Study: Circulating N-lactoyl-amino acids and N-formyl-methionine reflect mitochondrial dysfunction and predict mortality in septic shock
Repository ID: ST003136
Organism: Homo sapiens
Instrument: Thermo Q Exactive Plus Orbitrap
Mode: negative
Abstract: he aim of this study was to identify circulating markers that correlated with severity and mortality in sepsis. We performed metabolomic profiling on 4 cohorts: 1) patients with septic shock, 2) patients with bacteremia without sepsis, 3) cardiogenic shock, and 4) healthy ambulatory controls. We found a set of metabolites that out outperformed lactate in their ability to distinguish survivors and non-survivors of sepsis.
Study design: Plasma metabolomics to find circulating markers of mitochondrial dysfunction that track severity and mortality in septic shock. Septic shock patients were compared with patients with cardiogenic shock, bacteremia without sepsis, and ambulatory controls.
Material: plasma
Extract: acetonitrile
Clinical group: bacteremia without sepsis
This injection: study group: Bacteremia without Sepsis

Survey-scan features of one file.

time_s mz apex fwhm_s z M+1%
922 197.958 3.2e4 41 - -
922 78.919 3.1e4 64 - -
923 87.045 1.5e5 78 - -
923 281.249 7.8e4 16 1 19
923 80.012 7.0e4 28 - -
923 101.981 6.3e4 17 - -
923 77.015 5.5e4 25 - -
923 120.017 4.7e4 40 - -
923 215.033 4.5e4 16 - -
923 162.960 4.1e4 26 - -
923 110.000 3.7e4 25 - -
923 316.880 3.0e4 21 - -
923 241.120 2.8e4 50 - -
923 352.997 2.7e4 32 - -
924 73.030 5.7e5 516 - -
924 91.030 4.3e5 54 - -
924 76.970 3.7e5 49 - -
924 93.010 3.0e5 37 1 4
924 100.986 2.9e5 62 - -
924 212.075 2.1e5 75 - -
924 126.905 2.1e5 26 - -
924 143.108 1.5e5 21 1 10
924 84.009 1.4e5 17 - -
924 126.017 1.3e5 72 - -
924 95.981 1.3e5 33 - -
924 134.973 1.1e5 22 - -
924 159.010 1.0e5 22 - -
924 104.026 9.6e4 17 - -
924 171.139 5.6e4 82 - -
924 102.010 4.7e4 16 - -
924 139.976 4.5e4 33 - -
924 146.966 4.4e4 14 - -
924 92.928 4.2e4 13 - -
924 118.005 4.1e4 42 - -
924 233.155 3.6e4 32 - -
924 134.895 3.2e4 18 - -
924 242.985 3.1e4 74 - -
924 122.000 2.8e4 33 - -
924 221.053 2.7e4 16 - -
926 80.002 2.7e4 28 - -
928 94.005 1.7e5 5 - -
